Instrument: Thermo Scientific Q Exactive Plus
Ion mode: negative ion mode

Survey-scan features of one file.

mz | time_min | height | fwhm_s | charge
284.1254 | 2.09 | 2.5e5 | 12 | -
126.9972 | 2.09 | 1.0e5 | 10 | -
302.1360 | 2.18 | 1.1e5 | 8 | 1
173.0820 | 2.18 | 3.0e5 | 8 | 1
179.0386 | 2.19 | 2.3e5 | 8 | 1
188.0930 | 2.23 | 1.7e5 | 8 | 1
87.0452 | 2.23 | 1.1e5 | 7 | -
135.0452 | 2.24 | 1.6e5 | 8 | 1
241.8992 | 2.25 | 1.5e5 | 28 | -
214.8802 | 2.26 | 1.9e5 | 30 | -
187.8611 | 2.28 | 9.0e4 | 34 | -
164.0718 | 2.28 | 3.4e5 | 4 | -
165.0418 | 2.29 | 6.7e5 | 9 | -
650.1786 | 2.29 | 1.8e5 | 10 | 1
587.1830 | 2.29 | 1.1e5 | 9 | 1
215.1402 | 2.30 | 2.3e5 | 7 | -
295.0936 | 2.35 | 9.7e4 | 8 | 1
213.1246 | 2.38 | 2.5e5 | 32 | 1
177.0228 | 2.38 | 1.4e5 | 12 | 1
88.9881 | 2.44 | 7.4e5 | 11 | -
283.1301 | 2.47 | 1.7e5 | 10 | -
285.0366 | 2.47 | 1.5e5 | 6 | 1
117.0557 | 2.54 | 2.4e5 | 16 | 1
310.0021 | 2.60 | 3.5e5 | 23 | 1
161.0456 | 2.61 | 8.2e5 | 4 | -
277.0597 | 2.62 | 4.9e5 | 8 | 1
795.2643 | 2.62 | 3.3e5 | 11 | 1
326.0994 | 2.62 | 1.7e5 | 9 | 1
406.1618 | 2.62 | 8.7e5 | 7 | 1
112.9856 | 2.62 | 6.1e5 | 14 | -
355.0759 | 2.64 | 2.3e5 | 10 | 1
173.0819 | 2.64 | 1.5e5 | 8 | 1
308.9943 | 2.64 | 9.8e4 | 24 | -
88.9880 | 2.64 | 8.2e5 | 20 | -
749.2572 | 2.64 | 2.7e5 | 11 | 1
88.0040 | 2.64 | 1.1e5 | 154 | -
161.0456 | 2.66 | 9.4e5 | 3 | 1
232.0592 | 2.66 | 4.7e5 | 14 | 1
429.0752 | 2.68 | 4.3e5 | 12 | 1
312.0950 | 2.68 | 2.6e5 | 9 | 1
